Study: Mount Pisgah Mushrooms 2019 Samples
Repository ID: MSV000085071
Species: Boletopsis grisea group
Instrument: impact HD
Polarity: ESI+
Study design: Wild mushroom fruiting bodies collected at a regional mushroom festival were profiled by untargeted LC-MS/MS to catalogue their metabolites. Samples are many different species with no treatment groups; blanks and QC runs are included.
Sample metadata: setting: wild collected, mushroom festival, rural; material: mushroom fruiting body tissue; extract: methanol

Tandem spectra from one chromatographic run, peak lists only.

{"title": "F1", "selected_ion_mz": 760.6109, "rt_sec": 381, "peaks": [[144.0787, 26], [236.1335, 125], [465.2926, 42], [480.3643, 89], [481.3680, 27], [496.3607, 50], [498.3757, 466], [499.3783, 146], [500.3822, 25], [599.5021, 50], [600.5048, 30], [670.5121, 30], [758.5958, 186], [760.6108, 999]]}

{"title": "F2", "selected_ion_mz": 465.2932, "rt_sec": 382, "peaks": [[131.0234, 22], [277.0394, 9], [305.0324, 42], [306.0379, 8], [323.0442, 101], [324.0484, 19], [357.2315, 181], [358.2354, 42], [463.3203, 10], [465.2931, 999]]}

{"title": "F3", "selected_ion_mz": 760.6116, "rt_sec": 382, "peaks": [[144.0786, 19], [236.1336, 96], [480.3650, 81], [481.3668, 24], [496.3589, 23], [498.3752, 444], [499.3786, 145], [500.3835, 25], [599.5029, 43], [600.5074, 25], [670.5110, 65], [757.5817, 40], [758.5946, 99], [760.6110, 999]]}

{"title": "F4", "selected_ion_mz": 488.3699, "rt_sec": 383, "peaks": [[149.1087, 170], [305.0311, 231], [306.0369, 381], [307.0449, 178], [315.2205, 307], [317.2366, 933], [323.0462, 999], [324.0470, 643], [325.0532, 432], [421.2894, 144], [446.3347, 332], [447.0625, 292], [474.3334, 899], [475.3350, 167]]}

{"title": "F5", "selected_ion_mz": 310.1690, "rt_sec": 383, "peaks": [[171.0601, 62], [199.0938, 92], [238.0707, 62], [252.0876, 95], [253.0945, 70], [254.1023, 39], [267.1118, 648], [268.1159, 124], [310.1688, 999]]}

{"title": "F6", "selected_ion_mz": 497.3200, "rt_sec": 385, "peaks": [[163.0521, 9], [236.1350, 21], [355.2154, 148], [356.2192, 24], [357.2311, 189], [358.2348, 38], [465.2979, 12], [495.3044, 230], [497.3196, 999]]}

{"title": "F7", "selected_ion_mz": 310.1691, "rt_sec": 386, "peaks": [[171.0600, 49], [199.0938, 110], [252.0887, 44], [253.0946, 64], [254.1033, 67], [266.1035, 31], [267.1119, 129], [268.1152, 24], [279.1125, 55], [280.1187, 111], [281.1282, 293], [282.1316, 54], [308.1529, 137], [310.1685, 999]]}

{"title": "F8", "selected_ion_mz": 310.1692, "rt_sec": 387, "peaks": [[171.0602, 41], [199.0933, 100], [252.0874, 30], [253.0950, 56], [254.1034, 72], [266.1034, 34], [267.1106, 43], [278.1054, 22], [279.1123, 52], [280.1201, 114], [281.1283, 339], [282.1308, 61], [308.1533, 133], [310.1689, 999]]}

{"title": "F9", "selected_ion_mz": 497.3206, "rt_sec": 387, "peaks": [[163.0527, 9], [236.1346, 11], [357.2311, 175], [358.2352, 42], [465.2939, 16], [497.3202, 999]]}

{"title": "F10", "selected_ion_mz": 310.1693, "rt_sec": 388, "peaks": [[171.0600, 58], [199.0934, 127], [238.0712, 27], [252.0871, 33], [253.0950, 75], [254.1028, 97], [266.1038, 46], [267.1101, 20], [279.1122, 24], [280.1207, 159], [281.1285, 455], [282.1315, 82], [308.1538, 33], [310.1692, 999]]}

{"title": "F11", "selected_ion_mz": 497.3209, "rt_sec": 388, "peaks": [[163.0528, 7], [357.2310, 152], [358.2336, 35], [465.2958, 13], [497.3203, 999]]}

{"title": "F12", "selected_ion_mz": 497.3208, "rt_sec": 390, "peaks": [[150.0428, 41], [151.0508, 43], [236.1331, 42], [337.2655, 14], [357.2315, 173], [358.2343, 51], [367.2544, 31], [368.2569, 27], [369.2676, 10], [453.3270, 12], [465.2879, 14], [494.3393, 10], [495.3394, 83], [497.3205, 999]]}
